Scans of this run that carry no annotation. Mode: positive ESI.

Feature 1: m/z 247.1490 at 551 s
107.0288 ... 137
124.0578 ... 999
125.0615 ... 39
136.0619 ... 46
145.9398 ... 41
148.0601 ... 275
149.0680 ... 55
165.0893 ... 79

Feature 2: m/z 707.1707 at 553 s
184.8655 ... 123
192.8994 ... 50
200.9301 ... 61
226.9333 ... 55
284.8035 ... 156
339.1838 ... 73
346.7818 ... 54
704.5712 ... 123
705.5903 ... 100
707.1724 ... 999

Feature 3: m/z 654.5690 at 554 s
84.9935 ... 90
137.0341 ... 60
144.0775 ... 70
184.8661 ... 107
239.2230 ... 55
284.7983 ... 141
339.2440 ... 51
347.7774 ... 49
500.4832 ... 68
654.5660 ... 999

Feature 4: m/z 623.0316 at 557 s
331.9432 ... 122
393.9628 ... 209
413.9720 ... 128
415.9643 ... 125
455.9814 ... 177
475.9880 ... 197
477.9845 ... 330
540.0043 ... 936
558.0157 ... 315
623.0314 ... 999

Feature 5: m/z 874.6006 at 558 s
207.9786 ... 999
216.9046 ... 87
242.8343 ... 82
667.6047 ... 173
668.6044 ... 127
685.6157 ... 97
686.6180 ... 251
689.5806 ... 128
872.6556 ... 143
874.6025 ... 329

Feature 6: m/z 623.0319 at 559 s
331.9413 ... 119
393.9619 ... 174
413.9694 ... 126
415.9647 ... 119
455.9813 ... 172
475.9884 ... 176
477.9845 ... 269
540.0042 ... 879
558.0145 ... 284
623.0319 ... 999

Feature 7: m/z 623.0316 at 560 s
331.9427 ... 118
393.9623 ... 195
413.9695 ... 120
415.9653 ... 114
455.9811 ... 168
475.9906 ... 160
477.9845 ... 331
540.0035 ... 838
558.0151 ... 263
623.0318 ... 999

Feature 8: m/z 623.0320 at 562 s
331.9434 ... 83
393.9620 ... 178
413.9712 ... 115
415.9669 ... 150
455.9815 ... 165
475.9886 ... 219
477.9861 ... 290
540.0045 ... 912
558.0155 ... 232
623.0331 ... 999

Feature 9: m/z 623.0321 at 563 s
331.9417 ... 119
393.9628 ... 186
413.9709 ... 124
415.9644 ... 112
455.9814 ... 142
475.9890 ... 167
477.9847 ... 292
540.0029 ... 838
558.0164 ... 301
623.0322 ... 999

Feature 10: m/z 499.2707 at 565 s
90.9442 ... 48
158.9406 ... 117
162.8875 ... 45
184.8654 ... 173
284.7966 ... 104
285.7917 ... 40
346.7787 ... 42
497.2785 ... 49
497.3711 ... 47
499.2709 ... 999

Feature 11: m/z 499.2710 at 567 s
90.9435 ... 31
107.9336 ... 27
158.9424 ... 31
162.8832 ... 35
184.8668 ... 148
226.8544 ... 23
226.9355 ... 17
470.3584 ... 20
497.2792 ... 21
499.2708 ... 999

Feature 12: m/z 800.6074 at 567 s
72.9911 ... 9
86.0609 ... 12
104.0747 ... 145
105.0785 ... 12
132.0745 ... 97
178.0834 ... 21
184.0501 ... 42
184.8678 ... 9
797.6296 ... 9
800.6069 ... 999

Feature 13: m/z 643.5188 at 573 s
262.2366 ... 855
264.2536 ... 367
280.2478 ... 386
500.4788 ... 979
501.4822 ... 402
502.4962 ... 376
518.4904 ... 999
519.4937 ... 502
520.5051 ... 361
521.5139 ... 183

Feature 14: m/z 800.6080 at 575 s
104.0747 ... 249
132.0735 ... 102
133.0757 ... 12
184.0519 ... 52
184.8682 ... 12
284.7994 ... 20
325.2004 ... 14
797.6248 ... 11
798.6395 ... 13
800.6083 ... 999

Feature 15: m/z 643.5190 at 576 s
262.2383 ... 693
264.2529 ... 236
280.2471 ... 302
500.4782 ... 999
501.4817 ... 285
502.4951 ... 438
503.4989 ... 185
518.4905 ... 939
519.4899 ... 352
520.5052 ... 477

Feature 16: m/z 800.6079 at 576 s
104.0752 ... 280
105.0768 ... 15
132.0737 ... 102
133.0772 ... 10
178.0833 ... 23
184.0496 ... 64
284.7967 ... 13
544.3770 ... 11
797.6382 ... 23
800.6081 ... 999

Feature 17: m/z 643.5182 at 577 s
262.2373 ... 764
264.2535 ... 347
280.2495 ... 292
500.4792 ... 945
501.4811 ... 337
502.4919 ... 528
503.4951 ... 209
518.4901 ... 999
519.4886 ... 363
520.5037 ... 659

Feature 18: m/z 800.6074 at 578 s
86.0606 ... 23
104.0743 ... 143
132.0738 ... 71
184.0518 ... 33
184.8644 ... 22
284.7997 ... 14
352.7970 ... 16
472.3566 ... 16
797.6339 ... 15
800.6063 ... 999

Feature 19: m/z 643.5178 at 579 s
262.2385 ... 641
263.2423 ... 205
264.2538 ... 442
280.2471 ... 451
500.4768 ... 999
501.4861 ... 410
502.4938 ... 579
518.4885 ... 901
519.4926 ... 458
520.5071 ... 623

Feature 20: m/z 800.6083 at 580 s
104.0746 ... 210
105.0792 ... 18
132.0745 ... 79
178.0853 ... 20
184.0514 ... 64
284.7979 ... 29
339.1798 ... 15
544.3643 ... 14
798.6002 ... 15
800.6078 ... 999

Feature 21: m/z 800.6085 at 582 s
104.0749 ... 196
132.0741 ... 77
184.0515 ... 62
226.9341 ... 21
284.7942 ... 17
352.7913 ... 20
359.0474 ... 16
446.7081 ... 17
798.6168 ... 14
800.6080 ... 999

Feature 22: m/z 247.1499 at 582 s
83.0245 ... 99
91.0193 ... 46
124.0575 ... 999
148.0603 ... 373
149.0680 ... 57
165.0944 ... 106
189.0931 ... 50

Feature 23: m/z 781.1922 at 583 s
140.0396 ... 19
184.0501 ... 23
223.0427 ... 22
301.0461 ... 24
355.0605 ... 47
356.0573 ... 47
357.0617 ... 67
361.0180 ... 23
451.2583 ... 23
781.1914 ... 999

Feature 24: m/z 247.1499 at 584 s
83.0250 ... 35
107.0280 ... 102
124.0581 ... 999
148.0603 ... 187
149.0678 ... 54
205.0849 ... 33

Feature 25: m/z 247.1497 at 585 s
107.0278 ... 120
124.0582 ... 999
148.0604 ... 180
165.0882 ... 230
189.0923 ... 77
245.1162 ... 43

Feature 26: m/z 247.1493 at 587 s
80.9113 ... 61
124.0566 ... 999
125.0605 ... 45
145.9420 ... 48
148.0610 ... 258
165.0892 ... 140

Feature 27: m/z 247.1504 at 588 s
83.0243 ... 74
107.0292 ... 57
117.9266 ... 52
124.0571 ... 999
125.0600 ... 49
128.9335 ... 51
133.9503 ... 45
135.9459 ... 52
148.0610 ... 371
165.0892 ... 178

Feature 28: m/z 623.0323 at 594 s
331.9418 ... 118
393.9632 ... 194
413.9666 ... 118
415.9669 ... 112
455.9813 ... 133
475.9884 ... 188
477.9863 ... 311
540.0037 ... 864
558.0151 ... 262
623.0322 ... 999

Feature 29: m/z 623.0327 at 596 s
331.9409 ... 92
393.9640 ... 209
413.9688 ... 104
415.9662 ... 126
455.9808 ... 154
475.9894 ... 144
477.9854 ... 310
540.0029 ... 715
558.0162 ... 248
623.0322 ... 999

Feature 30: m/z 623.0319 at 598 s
351.9510 ... 98
393.9628 ... 205
413.9692 ... 122
415.9654 ... 118
455.9826 ... 166
475.9931 ... 175
477.9855 ... 295
540.0043 ... 940
558.0156 ... 339
623.0325 ... 999

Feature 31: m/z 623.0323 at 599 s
331.9421 ... 124
393.9621 ... 180
413.9708 ... 133
415.9657 ... 99
455.9852 ... 201
475.9897 ... 221
477.9846 ... 355
540.0038 ... 999
558.0156 ... 317
623.0318 ... 991

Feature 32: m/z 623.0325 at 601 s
262.2372 ... 116
393.9642 ... 162
413.9713 ... 126
415.9687 ... 115
455.9792 ... 159
475.9896 ... 202
477.9849 ... 341
540.0030 ... 999
558.0147 ... 286
623.0319 ... 989

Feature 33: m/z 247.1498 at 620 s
107.0282 ... 95
110.9274 ... 49
117.9305 ... 88
124.0582 ... 999
125.0588 ... 58
135.9409 ... 48
148.0600 ... 224
165.0896 ... 180
204.8459 ... 55

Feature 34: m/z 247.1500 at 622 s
83.0255 ... 43
107.0292 ... 86
124.0584 ... 999
145.9403 ... 115
148.0611 ... 318
165.0885 ... 140
186.0891 ... 45
189.0924 ... 98
194.8509 ... 45
206.1205 ... 43

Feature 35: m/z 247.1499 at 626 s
80.9109 ... 77
107.0282 ... 156
124.0579 ... 999
135.9444 ... 73
148.0607 ... 176
149.0596 ... 50
163.0789 ... 49
165.0889 ... 47
230.8696 ... 62

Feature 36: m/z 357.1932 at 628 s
105.0370 ... 101
158.9386 ... 79
184.8702 ... 123
301.1613 ... 109
355.1798 ... 999
355.2700 ... 150
357.1930 ... 911

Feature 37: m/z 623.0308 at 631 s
393.9672 ... 236
413.9701 ... 164
415.9683 ... 157
455.9778 ... 186
475.9898 ... 114
477.9840 ... 429
540.0031 ... 952
541.0060 ... 92
558.0136 ... 286
623.0304 ... 999

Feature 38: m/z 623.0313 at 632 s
158.9378 ... 70
351.9458 ... 74
393.9632 ... 139
413.9675 ... 118
455.9844 ... 243
475.9897 ... 180
477.9825 ... 309
540.0032 ... 739
558.0093 ... 249
623.0320 ... 999

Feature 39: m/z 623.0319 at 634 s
331.9440 ... 117
393.9606 ... 151
413.9710 ... 159
415.9668 ... 142
455.9789 ... 165
475.9875 ... 205
477.9836 ... 401
540.0036 ... 999
558.0082 ... 149
623.0318 ... 912

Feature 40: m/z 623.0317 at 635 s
331.9435 ... 158
393.9606 ... 207
413.9702 ... 157
415.9634 ... 166
455.9832 ... 204
475.9843 ... 107
477.9855 ... 500
540.0063 ... 970
558.0129 ... 276
623.0323 ... 999

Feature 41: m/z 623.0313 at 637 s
158.9375 ... 135
393.9665 ... 250
413.9670 ... 156
455.9864 ... 188
475.9904 ... 227
477.9864 ... 305
540.0038 ... 999
541.0104 ... 138
558.0148 ... 380
623.0304 ... 964

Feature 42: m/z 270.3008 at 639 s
134.9737 ... 32
186.2014 ... 255
187.2020 ... 51
189.0958 ... 31
226.2352 ... 150
227.2396 ... 35
230.1267 ... 37
270.3000 ... 999

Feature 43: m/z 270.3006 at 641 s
83.0491 ... 44
97.0688 ... 55
102.0922 ... 41
172.0623 ... 48
184.1830 ... 58
186.1986 ... 339
226.2345 ... 208
227.2360 ... 56
230.1229 ... 52
270.3012 ... 999

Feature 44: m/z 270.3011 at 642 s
149.0546 ... 32
186.1990 ... 300
226.2342 ... 80
270.3008 ... 999

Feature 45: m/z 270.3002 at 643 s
72.0416 ... 33
102.0945 ... 62
158.1697 ... 53
184.1845 ... 48
186.1988 ... 283
204.0400 ... 41
226.2325 ... 163
227.2411 ... 48
268.2505 ... 40
270.3012 ... 999

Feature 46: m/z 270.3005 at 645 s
148.0611 ... 38
184.1821 ... 32
186.1991 ... 292
187.2036 ... 77
226.2361 ... 128
227.2394 ... 65
229.1029 ... 45
254.2303 ... 45
268.2491 ... 35
270.3007 ... 999

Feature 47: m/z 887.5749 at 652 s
549.2476 ... 86
559.2310 ... 95
591.2591 ... 999
592.2640 ... 412
608.2616 ... 117
609.2704 ... 417
610.2718 ... 241
869.5638 ... 96
870.5632 ... 51
887.5755 ... 225

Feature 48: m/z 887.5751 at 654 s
531.2342 ... 120
549.2505 ... 83
591.2607 ... 999
592.2611 ... 454
608.2636 ... 109
609.2693 ... 442
610.2733 ... 187
869.5686 ... 85
870.5714 ... 75
887.5733 ... 257

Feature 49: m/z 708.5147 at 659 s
439.1993 ... 135
495.2621 ... 800
496.2653 ... 284
551.3254 ... 995
552.3295 ... 395
607.3910 ... 999
608.3939 ... 464
609.3927 ... 84
663.4542 ... 857
664.4592 ... 343

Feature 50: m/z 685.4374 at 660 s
682.5998 ... 5
685.4371 ... 999

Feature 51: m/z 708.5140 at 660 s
439.1956 ... 145
495.2622 ... 859
496.2647 ... 213
551.3268 ... 999
552.3300 ... 360
607.3901 ... 987
608.3942 ... 420
609.3986 ... 92
663.4539 ... 782
664.4567 ... 343

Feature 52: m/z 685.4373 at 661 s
685.4377 ... 999

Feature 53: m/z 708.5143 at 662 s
439.1985 ... 180
495.2627 ... 892
496.2655 ... 316
551.3273 ... 999
552.3304 ... 420
607.3911 ... 989
608.3943 ... 430
609.3979 ... 93
663.4545 ... 713
664.4581 ... 361

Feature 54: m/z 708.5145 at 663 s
439.1986 ... 109
495.2632 ... 869
496.2643 ... 290
551.3271 ... 999
552.3313 ... 351
607.3912 ... 775
608.3951 ... 371
663.4553 ... 629
664.4588 ... 281
665.4612 ... 66

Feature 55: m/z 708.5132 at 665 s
439.1990 ... 184
495.2623 ... 881
496.2659 ... 340
551.3279 ... 999
552.3318 ... 403
607.3923 ... 864
608.3958 ... 368
663.4539 ... 759
664.4595 ... 425
665.4611 ... 79

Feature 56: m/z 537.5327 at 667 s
281.2816 ... 153
282.2644 ... 999
283.2683 ... 180
299.2926 ... 196
300.2959 ... 53
537.5339 ... 45

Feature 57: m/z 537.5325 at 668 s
281.2809 ... 175
282.2654 ... 999
283.2676 ... 212
284.2694 ... 30
299.2922 ... 173
300.2969 ... 47

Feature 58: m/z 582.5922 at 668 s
281.2812 ... 264
282.2652 ... 999
283.2696 ... 213
299.2929 ... 476
300.2957 ... 76
537.5338 ... 169
538.5372 ... 67

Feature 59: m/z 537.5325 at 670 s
281.2802 ... 191
282.2654 ... 999
283.2687 ... 180
299.2920 ... 168
300.2947 ... 47
537.5333 ... 31

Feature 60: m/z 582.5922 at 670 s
281.2814 ... 237
282.2651 ... 999
283.2686 ... 196
299.2927 ... 354
300.2981 ... 113
537.5330 ... 154
538.5348 ... 56
580.6464 ... 35

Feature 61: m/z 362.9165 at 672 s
90.9423 ... 707
137.0330 ... 59
149.0699 ... 57
158.9393 ... 999
161.0730 ... 66
226.9327 ... 207
360.2236 ... 254
361.1414 ... 110
361.1998 ... 126
361.2261 ... 236

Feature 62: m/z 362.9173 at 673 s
90.9423 ... 999
91.9476 ... 63
158.9388 ... 665
170.0075 ... 62
226.9334 ... 425
279.8766 ... 59
360.2311 ... 104
361.1312 ... 92
361.1940 ... 104
361.2293 ... 287

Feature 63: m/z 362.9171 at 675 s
90.9423 ... 810
158.9390 ... 999
174.9748 ... 44
226.9334 ... 433
323.1877 ... 152
345.1951 ... 44
360.2323 ... 219
361.1334 ... 147
361.1826 ... 106
361.2273 ... 226

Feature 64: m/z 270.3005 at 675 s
102.0940 ... 51
123.0867 ... 25
132.9608 ... 28
184.1841 ... 51
186.1988 ... 397
187.2046 ... 21
226.2358 ... 87
227.2403 ... 24
268.2483 ... 39
270.3001 ... 999

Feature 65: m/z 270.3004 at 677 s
114.0948 ... 33
172.0674 ... 29
184.1870 ... 26
186.1997 ... 241
187.2011 ... 38
226.2337 ... 209
230.1211 ... 28
254.2288 ... 33
268.2494 ... 31
270.3005 ... 999

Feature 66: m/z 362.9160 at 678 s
90.9423 ... 999
158.9384 ... 683
160.9951 ... 62
226.9327 ... 247
295.0751 ... 55
323.1811 ... 56
360.2307 ... 161
361.1458 ... 65
361.1933 ... 157
361.2311 ... 222

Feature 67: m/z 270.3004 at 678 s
97.0692 ... 32
102.0935 ... 37
107.0551 ... 32
158.1659 ... 35
184.1872 ... 49
186.1996 ... 262
204.0371 ... 45
226.2334 ... 212
230.1194 ... 50
270.3011 ... 999

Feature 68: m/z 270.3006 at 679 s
83.0509 ... 26
102.0943 ... 51
134.9749 ... 23
184.1824 ... 31
186.2004 ... 318
187.2058 ... 44
204.0453 ... 27
226.2349 ... 107
227.2367 ... 29
270.3006 ... 999

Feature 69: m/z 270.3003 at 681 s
83.0505 ... 26
97.0697 ... 51
102.0949 ... 58
132.9602 ... 29
184.1850 ... 66
186.1991 ... 302
226.2338 ... 210
227.2366 ... 47
268.2508 ... 29
270.3006 ... 999

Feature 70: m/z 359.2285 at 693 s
90.9431 ... 179
130.9830 ... 47
158.9379 ... 105
226.9343 ... 69
315.1842 ... 41
357.1915 ... 410
359.2260 ... 999

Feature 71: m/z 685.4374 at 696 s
158.9395 ... 31
226.9326 ... 104
355.1749 ... 28
682.6046 ... 66
683.4278 ... 38
683.6210 ... 30
685.4348 ... 999

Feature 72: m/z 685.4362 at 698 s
158.9379 ... 36
226.9308 ... 44
345.1919 ... 35
355.1804 ... 46
489.2760 ... 37
614.5563 ... 31
682.5895 ... 42
683.6349 ... 84
685.4353 ... 999

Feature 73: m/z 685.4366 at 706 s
158.9427 ... 38
204.0453 ... 33
315.1265 ... 50
482.9950 ... 33
682.5948 ... 51
683.5598 ... 33
683.6104 ... 57
685.4382 ... 999

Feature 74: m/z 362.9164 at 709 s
90.9423 ... 999
158.9381 ... 723
173.1031 ... 43
226.9318 ... 365
227.0081 ... 39
360.2007 ... 107
360.2397 ... 135
361.1429 ... 157
361.1871 ... 118
361.2246 ... 293

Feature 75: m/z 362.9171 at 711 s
90.9418 ... 895
158.9391 ... 999
160.9962 ... 78
226.9319 ... 379
227.0108 ... 63
323.1826 ... 64
360.2332 ... 263
361.1429 ... 124
361.1897 ... 129
361.2301 ... 183

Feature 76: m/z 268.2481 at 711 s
97.0690 ... 208
171.0682 ... 110
186.2015 ... 999
226.2348 ... 739
227.2377 ... 245
268.2475 ... 233

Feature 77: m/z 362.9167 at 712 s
90.9419 ... 999
158.9394 ... 952
226.9334 ... 373
297.1228 ... 53
323.1849 ... 52
360.2313 ... 230
361.1354 ... 150
361.1884 ... 97
361.2252 ... 215
361.2716 ... 53

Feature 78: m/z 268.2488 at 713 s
81.0354 ... 140
95.0506 ... 116
97.0678 ... 153
99.0664 ... 95
102.0977 ... 119
186.1985 ... 705
226.2354 ... 999
227.2420 ... 134
268.2485 ... 90

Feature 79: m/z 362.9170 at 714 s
90.9421 ... 999
158.9385 ... 771
160.9988 ... 49
162.0264 ... 46
226.9348 ... 341
303.1384 ... 54
360.2324 ... 168
361.1401 ... 172
361.1852 ... 146
361.2252 ... 332

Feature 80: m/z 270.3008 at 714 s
86.0594 ... 27
97.0673 ... 26
102.0944 ... 28
114.1013 ... 50
134.9750 ... 48
186.2007 ... 240
204.0379 ... 27
226.2344 ... 190
227.2390 ... 68
270.3003 ... 999

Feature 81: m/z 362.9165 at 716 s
90.9422 ... 999
158.9388 ... 879
160.9912 ... 47
173.1117 ... 57
226.9323 ... 315
275.1159 ... 42
360.2343 ... 189
361.1406 ... 254
361.1890 ... 189
361.2282 ... 200

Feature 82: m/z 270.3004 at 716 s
74.0578 ... 25
83.0503 ... 70
172.0659 ... 35
184.1834 ... 28
186.2000 ... 303
187.2033 ... 34
226.2358 ... 187
227.2385 ... 62
268.2537 ... 25
270.3008 ... 999

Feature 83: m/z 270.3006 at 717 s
85.0651 ... 33
97.0679 ... 49
102.0971 ... 29
132.9569 ... 26
186.1996 ... 424
187.2049 ... 77
226.2334 ... 192
268.2479 ... 53
270.3009 ... 999

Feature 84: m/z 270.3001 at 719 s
102.0933 ... 50
184.1833 ... 27
186.1997 ... 278
187.2010 ... 68
226.2349 ... 205
227.2394 ... 22
268.2512 ... 46
270.3004 ... 999

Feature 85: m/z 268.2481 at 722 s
79.0180 ... 110
83.0516 ... 201
102.0939 ... 99
123.0869 ... 90
151.1212 ... 118
156.1462 ... 84
186.1990 ... 619
226.2342 ... 999

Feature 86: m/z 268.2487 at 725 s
69.0306 ... 112
81.0341 ... 126
83.0460 ... 123
97.0697 ... 111
102.0956 ... 120
184.1846 ... 110
186.2008 ... 581
187.2021 ... 118
224.2232 ... 126
226.2345 ... 999

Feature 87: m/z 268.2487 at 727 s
69.0330 ... 110
83.0471 ... 103
97.0670 ... 130
100.0796 ... 165
132.9573 ... 92
184.1845 ... 111
186.1999 ... 549
226.2351 ... 999
227.2401 ... 121
268.2458 ... 238

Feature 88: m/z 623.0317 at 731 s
226.9317 ... 153
331.9394 ... 109
393.9644 ... 169
455.9818 ... 120
475.9908 ... 158
477.9826 ... 261
540.0051 ... 727
541.0051 ... 108
558.0137 ... 231
623.0334 ... 999

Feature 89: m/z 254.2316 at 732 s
69.0320 ... 39
83.0506 ... 64
86.0596 ... 45
111.0856 ... 42
123.0876 ... 37
137.1063 ... 56
210.2010 ... 47
212.2173 ... 999
213.2222 ... 190
254.2333 ... 138

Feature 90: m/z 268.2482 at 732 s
69.0304 ... 161
83.0504 ... 104
86.0617 ... 72
97.0674 ... 69
128.1160 ... 83
186.2003 ... 823
224.2209 ... 92
226.2356 ... 999
227.2388 ... 145
268.2492 ... 206

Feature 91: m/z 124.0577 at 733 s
79.0172 ... 20
83.0248 ... 348
95.0266 ... 27
106.0327 ... 54
107.0287 ... 153
108.0332 ... 24
110.0526 ... 26
121.0607 ... 22
122.0595 ... 42
124.0579 ... 999

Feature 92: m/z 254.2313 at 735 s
72.0451 ... 40
83.0498 ... 43
97.0673 ... 92
142.1345 ... 43
192.8479 ... 48
210.8645 ... 38
212.2169 ... 999
213.2183 ... 147
252.2416 ... 42
254.2306 ... 118

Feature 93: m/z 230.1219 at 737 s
107.0283 ... 306
116.9210 ... 118
117.9301 ... 86
118.9366 ... 323
119.9431 ... 117
124.0576 ... 676
128.9346 ... 159
148.0600 ... 232
149.0567 ... 213
230.1217 ... 999

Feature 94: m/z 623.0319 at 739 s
331.9424 ... 96
393.9630 ... 161
415.9652 ... 96
455.9829 ... 139
475.9885 ... 181
477.9864 ... 306
540.0029 ... 781
541.0054 ... 105
558.0151 ... 301
623.0317 ... 999

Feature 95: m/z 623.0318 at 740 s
393.9626 ... 178
413.9706 ... 111
415.9652 ... 104
455.9810 ... 171
475.9900 ... 166
477.9846 ... 241
540.0036 ... 884
541.0081 ... 91
558.0143 ... 273
623.0321 ... 999

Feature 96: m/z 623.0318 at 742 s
331.9434 ... 79
393.9621 ... 166
413.9718 ... 114
415.9638 ... 96
455.9832 ... 160
475.9900 ... 177
477.9849 ... 278
540.0035 ... 748
558.0163 ... 233
623.0314 ... 999

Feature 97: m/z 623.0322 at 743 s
393.9630 ... 162
413.9697 ... 112
415.9650 ... 101
455.9823 ... 142
475.9888 ... 159
477.9844 ... 276
540.0031 ... 758
541.0050 ... 86
558.0153 ... 241
623.0319 ... 999

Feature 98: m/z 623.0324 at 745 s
393.9634 ... 191
413.9717 ... 114
415.9662 ... 117
455.9834 ... 148
475.9885 ... 169
477.9854 ... 300
540.0045 ... 822
541.0044 ... 116
558.0156 ... 307
623.0323 ... 999

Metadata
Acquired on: maXis
Run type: blank
Method: C18 reverse phase, ESI positive, maXis
Project: Sarcophyton coral samples from Palau
